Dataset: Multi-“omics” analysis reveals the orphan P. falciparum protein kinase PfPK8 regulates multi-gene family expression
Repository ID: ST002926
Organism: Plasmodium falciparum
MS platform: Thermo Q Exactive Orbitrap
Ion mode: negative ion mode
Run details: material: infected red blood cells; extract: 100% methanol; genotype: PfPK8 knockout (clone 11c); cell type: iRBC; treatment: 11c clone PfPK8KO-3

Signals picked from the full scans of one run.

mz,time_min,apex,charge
293.178,3.74,1.1e6,-
786.529,3.76,8.0e6,1
784.514,3.76,4.5e6,1
835.534,3.76,4.2e6,-
836.542,3.76,4.1e6,1
808.513,3.76,3.2e6,1
760.514,3.76,3.1e6,1
859.534,3.76,2.2e6,1
404.761,3.76,2.2e6,2
885.549,3.76,1.6e6,1
883.535,3.76,1.2e6,1
391.753,3.76,1.1e6,2
758.499,3.76,1.1e6,-
911.566,3.76,9.5e5,1
403.753,3.76,7.8e5,2
1013.778,3.76,5.2e5,1
756.483,3.76,4.5e5,-
392.761,3.77,2.3e6,2
862.553,3.77,1.9e6,-
417.768,3.77,9.0e5,1
265.148,3.79,1.4e6,1
325.184,3.80,7.0e6,1
311.169,3.80,6.8e6,1
788.544,3.82,7.0e6,1
861.550,3.82,3.9e6,-
297.153,3.82,2.0e6,-
379.753,3.82,8.3e5,-
857.519,3.82,7.9e5,-
314.079,3.82,6.8e5,-
887.563,3.82,6.0e5,-
91.022,3.82,4.6e5,-
431.033,3.82,4.5e5,1
863.565,3.83,6.0e6,1
673.482,3.83,9.6e5,1
393.769,3.86,2.3e6,2
311.296,3.86,1.6e6,1
329.249,3.86,1.1e6,1
305.249,3.86,7.2e5,1
299.026,3.86,5.6e5,-
109.004,3.88,1.5e6,-
303.233,3.88,1.1e6,-
281.281,3.88,5.6e5,-
283.264,3.90,4.4e7,1
329.270,3.90,5.2e5,1
281.249,3.91,3.2e7,1
223.028,3.91,6.9e6,-
269.249,3.91,3.3e6,1
163.062,3.91,9.3e5,-
225.025,3.91,7.8e5,-
327.254,3.91,5.5e5,-
279.233,3.93,4.3e6,1
511.304,3.93,1.8e6,1
267.233,3.93,5.4e5,-
446.085,3.93,5.1e5,-
241.039,3.93,4.8e5,-
255.233,3.94,4.7e7,1
483.273,3.94,1.5e6,1
277.217,3.94,1.3e6,-
509.288,3.94,9.1e5,1
297.244,3.94,7.3e5,1
301.238,3.96,5.4e5,-
241.217,3.99,1.3e6,1
445.085,3.99,1.2e6,-
224.028,3.99,1.2e6,-
253.217,3.99,9.8e5,1
663.521,3.99,6.9e5,1
297.047,4.00,1.1e7,1
371.066,4.00,6.1e6,1
313.079,4.00,2.7e6,-
389.077,4.00,1.1e6,1
764.520,4.00,8.6e5,-
637.505,4.00,7.9e5,1
255.261,4.00,7.2e5,-
285.207,4.00,7.0e5,-
868.571,4.00,6.4e5,-
845.574,4.00,5.3e5,-
149.009,4.00,4.9e5,-
738.507,4.02,1.0e6,-
255.197,4.02,8.6e5,1
255.256,4.02,5.7e5,-
736.492,4.02,5.4e5,1
713.494,4.02,5.2e5,-
271.192,4.03,8.6e5,1
269.212,4.03,7.4e5,1
283.231,4.03,5.4e5,-
842.555,4.05,1.1e6,1
257.176,4.06,1.1e6,1
665.536,4.06,7.6e5,-
844.571,4.08,1.0e6,-
639.520,4.08,5.0e5,1
299.187,4.08,4.9e5,1
818.555,4.09,2.6e6,-
199.170,4.09,1.8e6,1
792.542,4.09,1.6e6,1
315.058,4.09,1.2e6,-
712.492,4.09,1.1e6,-
816.539,4.09,1.1e6,1
715.514,4.09,6.0e5,-
840.539,4.09,4.5e5,1
243.160,4.12,1.3e6,1
285.171,4.12,5.0e5,-
241.181,4.12,4.6e5,1
165.041,4.14,4.1e6,-
253.075,4.14,9.7e5,1
241.056,4.14,7.7e5,-
185.155,4.14,5.4e5,-
239.060,4.17,6.8e6,-
240.060,4.17,1.1e6,-
229.145,4.20,1.6e6,1
742.539,4.20,1.5e6,1
403.306,4.20,1.5e6,1
375.275,4.20,1.1e6,1
766.535,4.20,9.6e5,-
806.554,4.20,6.6e5,-
227.165,4.20,5.7e5,1
271.155,4.20,5.0e5,1
820.571,4.22,7.8e6,1
716.524,4.22,2.7e6,1
848.602,4.22,1.9e6,1
794.555,4.22,1.8e6,1
846.586,4.22,1.7e6,1
171.139,4.22,1.5e6,1
740.524,4.22,1.3e6,1
819.559,4.22,1.3e6,-
714.508,4.22,1.2e6,-
213.150,4.29,5.8e5,1
597.305,4.29,5.0e5,-
599.320,4.31,8.6e5,1
215.129,4.32,1.7e6,1
157.123,4.34,3.4e6,1
257.139,4.34,5.1e5,1
205.160,4.40,8.4e5,1
199.134,4.45,6.5e5,1
201.113,4.48,1.9e6,1
143.108,4.49,1.5e6,1
285.207,4.61,5.5e5,1
185.118,4.61,5.2e5,-
187.098,4.66,2.1e6,1
478.294,4.66,4.6e5,1
129.092,4.71,7.3e5,-
109.004,4.72,1.2e6,-
171.103,4.75,8.4e5,1
271.192,4.75,6.6e5,1
452.280,4.75,4.7e5,1
173.082,4.77,1.6e6,1
316.657,4.77,1.5e6,2
215.093,4.77,5.8e5,1
313.119,4.77,5.2e5,1
185.106,4.78,3.9e6,2
634.321,4.78,2.6e6,1
677.497,4.78,2.5e6,1
739.499,4.78,2.2e6,-
370.235,4.78,1.4e6,-
236.614,4.78,1.3e6,2
115.076,4.78,1.0e6,-
547.733,4.78,9.3e5,2
243.160,4.78,8.2e5,1
229.144,4.78,8.1e5,-
468.246,4.78,7.6e5,1
298.190,4.78,7.5e5,2
498.257,4.78,7.3e5,1
101.061,4.78,7.1e5,-
257.176,4.78,7.0e5,1
237.125,4.78,6.4e5,1
157.087,4.78,6.0e5,-
364.820,4.78,5.8e5,3
391.209,4.78,5.7e5,1
454.231,4.78,5.1e5,1
296.797,4.78,5.0e5,-
597.387,4.78,4.6e5,1
371.219,4.80,8.4e6,1
528.267,4.80,6.6e6,1
451.329,4.80,4.9e6,1
474.236,4.80,2.9e6,1
513.330,4.80,2.4e6,-
159.066,4.80,1.0e6,1
713.474,4.80,9.4e5,-
215.129,4.80,6.0e5,1
487.306,4.81,3.8e6,1
514.327,4.81,1.7e6,1
129.056,4.81,5.7e5,-
257.151,4.86,7.6e5,1
740.523,4.89,6.4e5,-
109.004,4.97,7.9e5,-
109.004,5.17,8.7e5,-
109.004,5.36,9.5e5,-
109.004,5.52,1.1e6,-
382.173,5.64,5.0e5,1
109.004,5.86,1.0e6,-
109.004,6.01,1.1e6,-
109.004,6.24,1.4e6,-
415.183,6.38,4.5e5,-
109.004,6.42,1.3e6,-
109.004,6.57,1.3e6,-
109.004,6.86,1.5e6,-
744.555,7.04,1.3e6,1
109.004,7.08,1.6e6,-
109.004,7.24,1.6e6,-
353.049,7.29,6.1e5,1
109.004,7.53,1.8e6,-
